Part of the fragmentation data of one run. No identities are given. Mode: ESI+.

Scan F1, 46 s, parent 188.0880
100.934 : 7
105.072 : 5
105.934 : 11
115.055 : 40
117.059 : 12
117.960 : 8
118.067 : 29
118.941 : 8
118.969 : 5
119.976 : 16
121.970 : 5
129.967 : 8
131.965 : 6
132.099 : 9
139.046 : 5
142.066 : 13
143.072 : 11
143.119 : 11
144.081 : 43
145.930 : 20
146.060 : 100
147.065 : 17
163.941 : 31
169.968 : 5
170.063 : 9
172.962 : 5
173.983 : 5
181.950 : 11

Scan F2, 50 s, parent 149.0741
101.064 : 20
105.033 : 100
106.036 : 28
109.062 : 17
113.060 : 20
118.046 : 17
119.070 : 16
121.070 : 19
131.958 : 17
131.999 : 17
133.973 : 17

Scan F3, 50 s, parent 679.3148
181.063 : 4
237.071 : 4
243.097 : 4
307.013 : 3
337.107 : 50
338.111 : 12
339.111 : 6
365.135 : 100
366.140 : 14
367.140 : 4
367.172 : 3
383.004 : 4
480.051 : 3
484.921 : 3
548.868 : 3
550.075 : 3
557.252 : 4
574.938 : 5
644.221 : 3

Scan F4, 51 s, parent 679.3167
105.033 : 3
220.103 : 4
221.997 : 4
223.098 : 3
236.114 : 3
265.954 : 4
280.775 : 4
285.085 : 3
285.132 : 3
332.002 : 4
337.104 : 41
338.106 : 15
339.117 : 2
363.133 : 3
365.136 : 100
366.141 : 24
367.151 : 5
369.125 : 4
448.100 : 3
529.036 : 2
560.547 : 4

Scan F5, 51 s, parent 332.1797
105.033 : 37
106.042 : 5
121.000 : 4
136.124 : 3
137.057 : 4
142.096 : 4
149.060 : 100
150.063 : 15
151.066 : 3
158.997 : 4
171.097 : 3
220.135 : 3
290.783 : 3
296.086 : 4
307.075 : 3

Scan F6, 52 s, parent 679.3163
189.090 : 3
243.095 : 4
246.147 : 3
274.948 : 3
289.087 : 3
337.106 : 50
338.107 : 9
364.198 : 3
364.312 : 3
365.136 : 100
366.141 : 29
367.145 : 7
376.048 : 3
472.087 : 3
484.071 : 3
486.042 : 3
558.162 : 3
606.582 : 4
676.262 : 3

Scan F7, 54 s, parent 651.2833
149.057 : 4
197.015 : 5
205.096 : 5
306.167 : 11
336.871 : 4
337.105 : 100
337.898 : 3
338.109 : 38
339.111 : 15
365.139 : 15
366.003 : 5
377.027 : 5
506.182 : 4
551.111 : 4
591.082 : 5
613.096 : 5
647.465 : 5

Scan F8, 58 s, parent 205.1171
115.055 : 7
116.057 : 4
117.059 : 4
118.064 : 10
119.070 : 3
130.065 : 4
132.080 : 5
142.065 : 3
143.073 : 4
144.080 : 7
146.060 : 35
147.062 : 3
159.092 : 5
170.058 : 3
188.071 : 100
189.073 : 9

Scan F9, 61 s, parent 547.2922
139.992 : 8
142.068 : 7
144.079 : 9
146.064 : 13
147.056 : 7
159.092 : 7
183.950 : 7
188.070 : 80
189.074 : 9
205.096 : 100
206.100 : 35
220.991 : 10
225.071 : 8
230.092 : 8
233.098 : 8
234.081 : 8
235.043 : 7
280.079 : 8
309.141 : 8
337.101 : 31
338.109 : 13
365.140 : 14
373.062 : 9
374.138 : 9
409.171 : 8
473.081 : 8
479.102 : 8
480.914 : 8

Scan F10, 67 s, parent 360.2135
105.033 : 27
115.077 : 3
159.981 : 2
163.075 : 100
164.079 : 14
170.063 : 3
177.094 : 3
179.097 : 2
183.153 : 3
188.069 : 4
195.995 : 3
205.096 : 3
221.121 : 3
231.103 : 3
278.142 : 3
300.164 : 2
317.120 : 3
344.090 : 2

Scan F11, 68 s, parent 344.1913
105.033 : 33
106.035 : 7
116.968 : 3
118.063 : 2
146.060 : 3
149.064 : 3
159.032 : 2
163.075 : 100
163.112 : 2
164.022 : 3
164.078 : 16
165.092 : 3
183.100 : 10
185.114 : 2
193.048 : 3
197.012 : 2
203.010 : 3
207.029 : 2
217.081 : 2
221.118 : 2
223.047 : 2
269.020 : 3
279.138 : 2
285.082 : 2
302.106 : 3
307.026 : 2
309.169 : 2
327.190 : 2

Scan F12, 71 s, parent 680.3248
243.096 : 3
337.104 : 32
338.107 : 11
365.136 : 100
365.198 : 2
366.139 : 16
367.142 : 4

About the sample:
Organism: Homo sapiens
Instrument: maXis
Material: skin swab
Study: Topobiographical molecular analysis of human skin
